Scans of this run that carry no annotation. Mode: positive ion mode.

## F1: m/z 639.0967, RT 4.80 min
622.3141,63
621.3092,100
566.2505,13
565.2473,33
510.1893,15
509.1852,55
454.1261,4
453.1231,18
397.0596,4
335.1782,11
279.1150,12
271.2057,7
223.0521,13
215.1432,3

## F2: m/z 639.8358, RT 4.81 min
622.3112,100
566.2503,42
565.2464,7
510.1883,56
509.1847,20
454.1262,15
453.1221,9
336.1809,8
335.1770,5
280.1183,6
279.1150,7
272.2094,6
224.0551,5
223.0517,10

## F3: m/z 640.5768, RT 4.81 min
623.3149,100
622.3127,5
567.2545,29
566.2517,8
511.1917,29
510.1894,18
509.1840,3
455.1295,8
454.1267,5
337.1840,4
336.1817,5
280.1175,4
224.0548,3
223.0518,4

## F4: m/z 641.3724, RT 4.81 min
624.3181,100
623.3111,14
568.2538,16
567.2523,7
512.1918,17
511.1895,15
510.1880,4
456.1316,4
455.1310,4
337.1837,2
336.1797,2
280.1172,2

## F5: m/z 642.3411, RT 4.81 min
642.3459,10
625.3214,100
624.3161,29
569.2573,13
568.2541,11
513.1953,17
512.1933,20
511.1949,7
457.1262,4
338.1870,4
337.1857,3
280.1156,4
225.0625,3
224.0538,2

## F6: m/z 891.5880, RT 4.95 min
891.5776,100
800.4935,10
743.4545,30
742.4360,10
687.3857,33
631.3221,77
575.2593,36
524.2737,32
519.1969,29
468.2070,10
306.1082,8
219.1738,75
217.1589,8
163.1105,9

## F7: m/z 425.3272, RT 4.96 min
425.3273,100
365.0147,7
299.1819,23
260.9744,7
241.0290,6
190.9861,1
173.0405,7
172.9815,6
155.0329,15

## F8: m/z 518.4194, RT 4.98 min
518.4191,100
501.3214,44
483.3661,9
458.3434,7
432.3057,9
421.3536,7
332.1206,3
245.8824,3
100.8993,4
100.1130,90
83.0868,14

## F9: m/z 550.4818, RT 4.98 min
550.4753,100
508.2679,28
490.2591,18
184.0731,3
132.1383,10
88.1139,70

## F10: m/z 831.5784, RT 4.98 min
831.5673,44
771.3909,2
441.2967,78
413.2647,100
301.1379,2
184.0730,2

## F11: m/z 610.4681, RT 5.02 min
610.4617,73
593.4428,13
431.3869,100
355.0733,8
266.9988,4
180.0910,2
165.0908,34

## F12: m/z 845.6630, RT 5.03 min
845.6690,100
828.6055,2
827.5838,3
785.4885,3
445.3455,2
444.3336,6
443.3173,5
441.2994,5
427.3278,5
426.3285,12
425.3266,8
413.2650,9
219.1772,2
184.0738,17

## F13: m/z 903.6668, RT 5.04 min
903.6680,31
485.3593,15
441.2976,100

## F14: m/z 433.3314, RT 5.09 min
433.3255,100
307.1889,20
289.1838,4
284.2995,17
275.1626,13
167.0718,10
149.0236,50
85.1026,31
71.0869,27
57.0736,14

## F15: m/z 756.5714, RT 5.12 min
756.5658,100
698.5489,4
698.5192,4
697.5150,4
686.5099,5
639.4346,4
595.9280,5
545.5085,53
419.3230,10
366.3688,5
327.3058,6
185.0787,3
184.0737,49
135.1157,2

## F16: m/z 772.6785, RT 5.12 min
772.6841,11
755.6116,6
737.5098,8
714.5202,7
714.4852,11
713.4663,9
467.3621,8
419.3115,63
354.3744,76
354.2340,6
353.2349,6
353.2163,7
184.0735,100
149.0238,16

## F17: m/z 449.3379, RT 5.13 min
449.3374,100
59.0636,72
58.8821,5

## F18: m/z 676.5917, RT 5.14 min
674.3783,3
658.5354,5
185.0765,26
184.0737,100
125.0001,3

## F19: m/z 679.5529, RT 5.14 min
679.5507,100
677.5673,1
676.5435,5
675.5189,1
622.4729,2
561.3316,2
499.4893,6
261.1062,2
188.0757,1
187.0824,4
186.0799,14
185.0774,12
184.0732,29
59.0634,8

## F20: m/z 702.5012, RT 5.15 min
702.5094,100
672.4832,4
638.4462,6
514.4568,13
493.4823,5
492.4846,5
474.4669,12
445.1171,7
429.0873,10
371.1039,12
355.0666,11
341.0125,4
223.0600,3
184.0711,11

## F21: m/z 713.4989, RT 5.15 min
713.4971,100
654.4286,20
638.4507,1
530.4717,1
530.4288,4
503.2897,4
462.2233,1
444.2181,1
416.1841,1
184.0721,6
162.9548,1

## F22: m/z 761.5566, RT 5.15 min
761.5516,100
744.5376,4
731.4683,8
713.5236,3
552.3878,1
184.0724,17

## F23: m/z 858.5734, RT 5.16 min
858.5706,100
800.5740,3
798.4909,3
796.5220,3
796.5021,2
698.5386,5
694.9846,5
184.0737,3
59.0626,8

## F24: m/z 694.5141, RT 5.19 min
694.5146,100
692.2786,1
677.4235,11
664.9779,7
654.4130,4
624.4054,2
579.5343,34
492.4738,11
474.4663,10
448.7861,4
327.2917,1
280.2623,2
252.2287,1
86.1042,1

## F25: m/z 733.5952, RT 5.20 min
715.5500,8
698.5702,2
675.5402,100
673.3509,3
465.3482,3
414.3007,6
184.0727,84

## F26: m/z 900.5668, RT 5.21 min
900.5563,30
883.5270,16
865.5084,2
623.5010,100

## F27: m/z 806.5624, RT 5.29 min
806.5547,100
760.5579,2
748.5565,3
724.5485,3
661.4687,14
650.4388,5
621.5478,2
621.4345,4
537.3450,4
478.3332,1
354.1314,2
341.1224,2
222.0908,2
184.0732,16

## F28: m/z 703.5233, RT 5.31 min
685.5493,4
186.0775,12
185.0767,31
184.0734,100
125.0001,3

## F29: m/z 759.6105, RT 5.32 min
701.5582,100
184.0729,31

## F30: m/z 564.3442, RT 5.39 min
564.3439,100
346.1749,40
260.1680,51
219.1734,73
203.1473,6
133.0847,2

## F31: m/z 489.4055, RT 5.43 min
489.4029,100
487.8461,1
447.3333,1
431.3440,13
167.0700,2
165.0873,2
59.0632,23

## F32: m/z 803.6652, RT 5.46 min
803.6620,100
800.9744,3
786.5075,26
785.6420,2
772.5236,3
744.4613,14
743.4789,3
620.4702,12
568.3416,5
519.2791,2
518.2654,3
413.2649,18
350.1705,5
184.0719,32

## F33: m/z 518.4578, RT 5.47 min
518.4595,100
501.3217,2
435.2360,1
431.3544,19
413.3272,2
167.0697,3
88.1128,55

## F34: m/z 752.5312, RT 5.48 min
752.5304,100
693.4536,4
653.4431,5
569.4565,13
231.2219,1
184.0750,12
125.0008,1

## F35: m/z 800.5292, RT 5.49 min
800.5253,100
798.0119,2
742.5407,2
741.4531,23
723.4817,1
617.4945,2
617.4515,16
617.4159,2
595.4727,3
393.2838,3
392.2916,2
391.2822,3
185.0768,9
184.0713,22

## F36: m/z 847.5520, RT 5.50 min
847.5582,87
830.5755,6
830.5353,18
816.4952,5
787.5285,100
774.4891,5
770.5016,29
606.2767,6
574.2586,5
552.3345,28
444.2128,7
431.3545,6
401.1971,13
219.1763,16

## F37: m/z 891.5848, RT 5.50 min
874.5624,11
804.5454,45
787.5192,27
614.5594,5
614.5261,100
613.5162,9
564.3456,14
503.2955,5
503.2765,5
327.2863,2
219.1749,7
217.1687,7
184.0751,7

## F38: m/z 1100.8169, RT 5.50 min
1100.8026,55
1052.8094,21
754.5513,3
712.5720,6
712.5336,3
711.5093,2
692.5322,2
670.5272,10
670.4684,70
653.4389,100
652.4550,3
431.3552,6
119.0862,5

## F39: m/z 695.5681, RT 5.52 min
695.5703,100
678.4360,18
636.5287,6
636.4995,24
580.5611,8
580.5388,35
512.5035,20
482.4969,3
482.4798,1
155.0104,1
86.0977,1

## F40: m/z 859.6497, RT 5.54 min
859.6576,91
469.3648,14
469.3105,2
413.2650,100
184.0732,8

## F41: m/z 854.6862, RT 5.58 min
854.6877,7
810.4973,4
447.3832,3
429.3728,36
408.3130,3
391.2847,100
279.1600,8
261.1487,4
184.0733,3
167.0345,6
149.0238,16
113.1331,2

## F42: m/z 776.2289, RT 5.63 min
776.2330,100
754.5296,8
741.1893,12
730.5377,42
503.1084,14
445.1206,24
429.0875,19
371.1026,42
355.0708,37
341.0210,13
297.0811,5
281.0528,12
223.0636,6
184.0735,24

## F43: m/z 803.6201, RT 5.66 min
786.5313,28
744.4662,9
730.4714,4
620.4735,9
413.2659,3
221.1808,18
220.1779,78
219.1746,100
203.1434,2
184.0738,5

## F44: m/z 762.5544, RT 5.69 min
762.5587,100
756.5683,5
745.5507,3
704.5903,2
704.5267,2
703.4922,3
621.4866,11
579.5214,1
579.4998,3
573.4879,7
502.3279,1
310.3082,2
186.0764,1
184.0741,21

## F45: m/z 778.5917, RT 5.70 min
719.4639,100
595.4678,87
573.4892,21
184.0728,15
146.9817,10

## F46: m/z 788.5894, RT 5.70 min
780.5920,3
780.5494,4
730.5343,100
729.4856,2
728.5112,2
679.5227,2
605.5255,4
476.3124,3
185.0795,2
184.0738,33
125.0009,3

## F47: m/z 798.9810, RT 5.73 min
781.5879,8
781.5452,10
745.5873,8
738.5517,3
507.3608,8
483.3725,3
391.2852,100
279.1674,11
184.0727,46
167.0398,2
167.0275,6
149.0226,38
113.1334,5

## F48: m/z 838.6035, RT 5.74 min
838.5991,13
780.5543,100
578.5302,4
184.0723,19

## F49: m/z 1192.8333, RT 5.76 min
1192.8173,13
804.5664,4
802.5560,100
801.5535,57
785.5367,13
784.5369,5
780.5554,4
756.5540,3
220.1780,6
219.1741,28

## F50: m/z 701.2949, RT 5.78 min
656.5110,44
184.0731,100
175.1381,23

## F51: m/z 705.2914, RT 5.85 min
686.5684,3
185.0767,17
184.0738,100
125.0005,5

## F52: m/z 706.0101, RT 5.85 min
703.3148,2
687.5693,5
186.0777,18
185.0764,41
184.0734,100
124.9997,4

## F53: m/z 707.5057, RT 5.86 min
705.5704,4
705.3314,5
704.5616,4
703.5668,4
689.5770,4
651.5031,3
650.4922,2
187.0782,9
186.0778,33
185.0769,34
184.0732,100
125.0002,3

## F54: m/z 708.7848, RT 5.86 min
690.5761,5
649.5166,2
188.0816,4
187.0808,12
186.0783,34
185.0758,45
184.0734,100
124.9987,4

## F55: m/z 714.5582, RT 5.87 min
714.5551,100
708.5707,2
706.5585,2
704.5717,2
703.6284,2
703.5758,81
685.0303,4
666.4804,41
573.4851,23
542.4935,24
520.5043,10
502.4915,6
219.1705,3
184.0729,42

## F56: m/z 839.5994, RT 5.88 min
839.6041,27
781.5554,100
780.5583,11
654.5462,2
185.0765,2
184.0741,16

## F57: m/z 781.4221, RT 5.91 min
778.5270,2
185.0758,11
184.0729,100
124.9992,3

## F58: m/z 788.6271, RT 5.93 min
788.6211,100
783.5749,2
782.5701,4
777.5903,1
776.5783,2
770.6180,1
729.5126,1
647.5015,11
605.5122,1
603.5317,8
599.5046,1
502.3289,2
185.0741,1
184.0727,21

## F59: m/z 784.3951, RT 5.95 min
782.5700,12
768.5575,9
744.5531,9
186.0771,5
185.0756,20
184.0734,100
124.9997,4

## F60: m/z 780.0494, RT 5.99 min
758.5717,5
757.5490,11
756.5505,18
730.5803,4
720.4694,25
596.4742,9
596.4529,10
574.5013,9
185.0797,13
184.0728,100
124.9977,3

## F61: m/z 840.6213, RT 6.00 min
840.6138,25
782.5662,100
184.0731,16

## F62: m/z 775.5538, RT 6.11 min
775.5556,100
746.0221,2
684.4673,1
647.4272,11
624.5162,1
623.5027,1
603.5200,3
551.3246,3
550.3229,8
522.5246,3
478.3145,7
444.2262,2
185.0801,1
184.0736,8

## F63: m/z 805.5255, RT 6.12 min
786.5994,12
785.5784,8
784.5779,4
783.5652,4
782.5573,12
746.4968,5
746.4661,18
622.4767,21
621.4762,6
550.3410,14
415.2067,5
414.2625,3
184.0737,100
146.9801,9

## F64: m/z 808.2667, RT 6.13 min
185.0760,15
184.0735,100
125.0000,4
86.0976,2

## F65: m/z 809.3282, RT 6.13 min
806.5670,4
794.5635,3
186.0776,8
185.0764,20
184.0730,100
125.0001,4
86.0979,2

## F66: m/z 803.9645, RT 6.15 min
784.5764,5
783.5698,98
782.5670,100
185.0764,5
184.0733,56

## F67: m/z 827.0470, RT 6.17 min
827.0483,81
808.6214,5
808.5750,22
806.5839,8
782.5930,8
782.5524,4
624.5090,6
551.3311,4
550.3351,8
528.3456,7
478.3315,11
185.0824,5
184.0730,100
124.9998,5

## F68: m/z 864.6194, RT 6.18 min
864.6290,19
846.6301,3
806.5687,100
804.5252,2
628.5411,2
540.5270,5
522.5247,5
184.0726,13

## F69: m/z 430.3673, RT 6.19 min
430.3682,100
402.3391,2
385.3571,1
206.1191,1
189.0910,2
178.0858,6
177.0997,1
166.0872,12
165.0833,1
164.0719,36
161.0554,1
150.0929,1
136.0775,7

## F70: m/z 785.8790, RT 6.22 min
783.0518,6
187.0807,4
186.0777,30
185.0764,42
184.0735,100
124.9998,3

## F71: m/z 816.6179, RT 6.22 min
783.5703,9
782.5646,14
758.5660,100
184.0733,27

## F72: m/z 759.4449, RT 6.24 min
757.1318,5
185.0762,19
184.0735,100
125.0001,6
86.0977,3

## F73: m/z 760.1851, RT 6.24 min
757.1323,4
185.0760,26
184.0732,100
125.0000,6
86.0981,3

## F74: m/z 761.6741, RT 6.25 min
759.1282,5
187.0806,4
186.0776,32
185.0764,44
184.0735,100
124.9998,3

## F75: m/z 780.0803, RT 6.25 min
760.5714,39
759.5726,100
758.5689,82
185.0757,6
184.0736,51

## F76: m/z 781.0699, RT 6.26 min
762.6125,5
761.5778,39
761.5421,4
760.6343,4
760.5767,90
759.5728,100
758.5693,47
721.4789,27
597.4878,38
575.5066,6
575.4888,4
186.0751,4
185.0793,14
184.0731,80

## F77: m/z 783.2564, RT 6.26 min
780.0599,2
185.0764,3
184.0735,100
125.0004,5
86.0981,2

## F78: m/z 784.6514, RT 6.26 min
782.0574,6
186.0778,14
185.0765,37
184.0735,100
124.9997,4

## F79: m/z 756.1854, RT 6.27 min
184.0737,100

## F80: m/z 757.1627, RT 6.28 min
185.0736,10
184.0728,100
125.0007,9

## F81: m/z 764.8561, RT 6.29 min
623.5016,100
579.5327,80

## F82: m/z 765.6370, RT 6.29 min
624.5052,100
623.5010,9
580.5352,70
579.5325,9

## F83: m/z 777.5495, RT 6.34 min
777.5411,100
761.5684,3
760.5792,1
759.5709,2
758.5632,7
664.2607,4
649.4225,4
637.4257,2
575.4972,10
521.3058,3
503.3227,1
502.3270,16
478.3286,14
184.0721,6

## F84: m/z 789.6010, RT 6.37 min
789.5988,100
786.5957,3
785.5809,13
784.6143,1
784.5833,12
769.5450,1
760.5776,8
759.5992,6
759.5600,6
758.5685,11
188.0879,2
186.0774,9
185.0756,6
184.0727,18

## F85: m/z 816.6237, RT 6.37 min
812.5517,4
809.5698,3
808.5781,15
807.5602,3
758.5651,100
503.3170,2
184.0724,40

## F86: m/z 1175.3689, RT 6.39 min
809.5822,3
808.5789,39
806.5718,5
786.5851,7
785.5845,26
784.5792,100
782.5665,14
780.5504,3
759.5607,5
758.5660,42
747.5748,9
746.5701,12
184.0725,9

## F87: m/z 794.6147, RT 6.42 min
787.5933,20
786.5902,76
785.5865,100
784.5817,56
185.0767,6
184.0731,40

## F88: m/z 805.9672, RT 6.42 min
786.5932,3
785.5869,94
784.5833,100
185.0761,4
184.0732,49

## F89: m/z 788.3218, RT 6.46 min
786.5900,27
785.5867,55
784.5845,32
774.5886,28
773.5858,53
772.5814,31
187.0831,3
186.0780,19
185.0765,30
184.0731,100
124.9993,4

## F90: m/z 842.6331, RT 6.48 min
842.6341,20
784.5834,100
184.0730,14

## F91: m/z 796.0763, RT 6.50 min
787.5798,4
786.5817,4
785.5897,14
784.5839,24
784.5526,3
778.5563,12
766.5715,33
747.4896,4
624.5114,5
623.4945,4
580.5344,3
579.5327,100
185.0765,5
184.0725,70

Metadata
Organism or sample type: Homo sapiens
Material: plasma
Clinical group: control
Data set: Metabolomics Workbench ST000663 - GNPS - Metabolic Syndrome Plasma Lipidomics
